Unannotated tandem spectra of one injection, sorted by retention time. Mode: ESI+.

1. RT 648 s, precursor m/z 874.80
165.0691=10%
166.0768=21%
181.1011=37%
182.1051=6%
194.0725=9%
209.0959=100%
210.0997=18%
219.0901=6%
591.2526=7%
742.2366=8%

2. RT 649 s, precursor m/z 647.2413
56.0338=1%
73.0290=2%
80.9488=2%
500.8379=2%
531.2616=8%
549.2760=9%
629.2301=100%
630.2337=36%
647.2446=12%

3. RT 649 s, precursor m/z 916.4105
130.0649=97%
158.0600=80%
173.0708=100%
175.0860=57%
219.1127=51%
267.1487=72%
295.1434=45%
366.1811=40%
410.1685=61%
786.3743=69%

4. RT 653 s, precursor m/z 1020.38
288.2903=2%
356.8011=2%
464.3224=12%
626.3744=3%
960.3517=3%
988.3522=89%
989.3564=50%
1002.3690=11%
1003.3561=3%
1020.3759=100%

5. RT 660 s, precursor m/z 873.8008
165.0704=8%
166.0775=26%
181.1005=40%
194.0730=6%
209.0959=100%
210.1001=21%
226.1232=7%
303.8295=5%
309.2793=6%
605.2777=7%

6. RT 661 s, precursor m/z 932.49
460.2189=28%
543.2731=14%
577.2782=62%
587.2639=14%
605.2726=98%
606.2761=31%
719.3523=100%
720.3577=42%
901.4768=12%
932.4850=12%

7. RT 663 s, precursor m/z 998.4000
561.2429=36%
589.2352=35%
669.1656=100%
670.1685=35%
685.1837=50%
703.3190=88%
717.3334=48%
783.2444=100%
784.2505=46%
966.3654=39%

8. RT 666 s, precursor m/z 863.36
298.2122=64%
373.1495=76%
511.2687=37%
539.2603=69%
624.3508=100%
626.3666=67%
652.3442=80%
653.3488=36%
670.3564=46%
706.2896=64%

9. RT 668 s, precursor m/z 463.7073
92.0996=10%
392.6767=31%
393.1744=24%
399.6841=19%
400.1837=9%
435.7133=86%
436.2137=43%
454.7021=17%
455.2026=27%
463.7066=100%

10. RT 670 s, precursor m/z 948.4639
85.0290=5%
92.0996=12%
284.2947=19%
302.3047=30%
303.3068=6%
344.3153=7%
460.3261=18%
478.3362=100%
479.3419=25%
640.3888=7%

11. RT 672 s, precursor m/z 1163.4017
165.1021=22%
280.1296=50%
308.1254=100%
393.1784=43%
529.2170=21%
547.2300=28%
548.2353=12%
629.1503=13%
639.1371=12%
657.1475=35%

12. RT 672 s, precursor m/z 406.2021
73.0290=1%
80.9483=1%
92.1063=1%
94.0654=2%
119.0600=2%
195.0914=4%
212.1179=100%
213.1214=14%
313.1438=8%
406.2018=26%

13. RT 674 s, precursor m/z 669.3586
125.1008=6%
293.1223=5%
441.2244=32%
442.2252=10%
669.3599=100%

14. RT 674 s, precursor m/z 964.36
270.1227=15%
557.2535=14%
575.2625=50%
603.2576=49%
655.1834=31%
669.1694=38%
683.1830=100%
684.1855=28%
717.3381=55%
797.2570=45%

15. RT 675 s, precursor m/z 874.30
165.0700=11%
166.0775=11%
181.1012=42%
182.1043=5%
194.0719=6%
209.0957=100%
210.0991=10%
674.4276=6%
706.3350=10%
830.4664=7%

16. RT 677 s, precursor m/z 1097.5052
200.1393=28%
280.1302=43%
308.1257=100%
393.1783=53%
545.2496=23%
563.2606=51%
573.2461=43%
591.2559=63%
592.2574=22%
705.3321=25%

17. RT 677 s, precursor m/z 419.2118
146.0598=5%
353.6646=66%
354.1661=30%
354.6664=7%
362.6700=100%
363.1713=46%
363.6728=11%
374.1780=13%
374.6791=7%
419.2104=3%

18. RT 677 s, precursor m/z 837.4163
451.5456=3%
552.8549=3%
561.2684=12%
659.4565=3%
662.2963=5%
705.3344=3%
706.3237=100%
707.3247=31%
756.5945=3%
819.4058=3%

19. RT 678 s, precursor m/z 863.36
298.2123=44%
312.2278=31%
408.0909=100%
580.1758=52%
704.2775=25%
706.2908=44%
720.3063=31%
750.2793=43%
764.2966=23%
863.3621=25%

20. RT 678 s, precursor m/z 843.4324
100.1125=5%
204.8972=3%
234.2440=3%
245.1180=3%
453.8697=4%
491.3413=4%
690.3558=100%
691.3606=39%
712.3422=17%

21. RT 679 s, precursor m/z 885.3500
603.2585=2%
690.3542=7%
706.3223=4%
707.3250=5%
742.2870=4%
754.2523=91%
755.2565=37%
768.2677=100%
769.2709=44%
885.3448=39%

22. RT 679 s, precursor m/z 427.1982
146.0598=46%
348.6607=17%
349.1633=8%
360.6538=12%
361.1542=9%
361.6511=100%
362.1524=42%
362.6513=36%
363.1529=8%
390.1800=8%

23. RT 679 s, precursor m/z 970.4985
70.0659=7%
115.0864=10%
247.9163=6%
259.2169=5%
416.3457=7%
877.3585=7%
938.4719=100%
939.4777=49%
960.2283=8%
970.5043=80%

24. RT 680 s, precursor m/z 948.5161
115.0869=46%
417.2128=20%
474.2352=32%
557.2858=22%
591.2913=90%
592.2953=27%
601.2791=22%
619.2872=100%
620.2900=28%
733.3670=65%

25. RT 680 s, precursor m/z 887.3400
605.2729=9%
719.3499=9%
755.2542=15%
756.2506=43%
757.2536=14%
768.2645=7%
769.2701=30%
770.2667=100%
771.2672=37%
887.3444=25%

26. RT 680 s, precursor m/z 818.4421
312.2293=12%
641.3859=10%
643.4056=35%
669.3777=14%
687.3865=14%
688.3386=100%
689.3408=11%
706.3224=44%
707.3213=12%
800.4727=15%

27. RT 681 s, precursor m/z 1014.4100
589.2784=42%
617.2717=37%
698.2007=31%
699.1956=100%
700.2002=32%
731.3486=58%
732.3510=43%
812.2791=29%
813.2740=93%
814.2735=39%

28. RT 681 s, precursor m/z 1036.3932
73.0174=5%
112.9068=6%
350.3436=9%
462.8856=7%
754.6370=8%
1002.3734=8%
1003.3659=41%
1004.3640=100%
1005.3658=46%
1036.3910=92%

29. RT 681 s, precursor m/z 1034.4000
799.2563=1%
917.6086=2%
1002.3658=93%
1003.3699=53%
1004.3719=5%
1006.4079=2%
1016.3812=5%
1017.3683=2%
1032.3729=2%
1034.3932=100%

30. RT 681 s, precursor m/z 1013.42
683.1832=58%
685.1795=72%
697.1985=72%
699.1956=86%
717.3334=70%
731.3494=100%
797.2621=55%
799.2596=81%
811.2767=68%
813.2741=92%

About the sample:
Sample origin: Theonella swinhoei
Mass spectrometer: Q Exactive
Preparation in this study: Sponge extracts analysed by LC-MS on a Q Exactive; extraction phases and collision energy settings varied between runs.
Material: sponge tissue
Data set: Theonella swinhoei (white chemotype)
Accession: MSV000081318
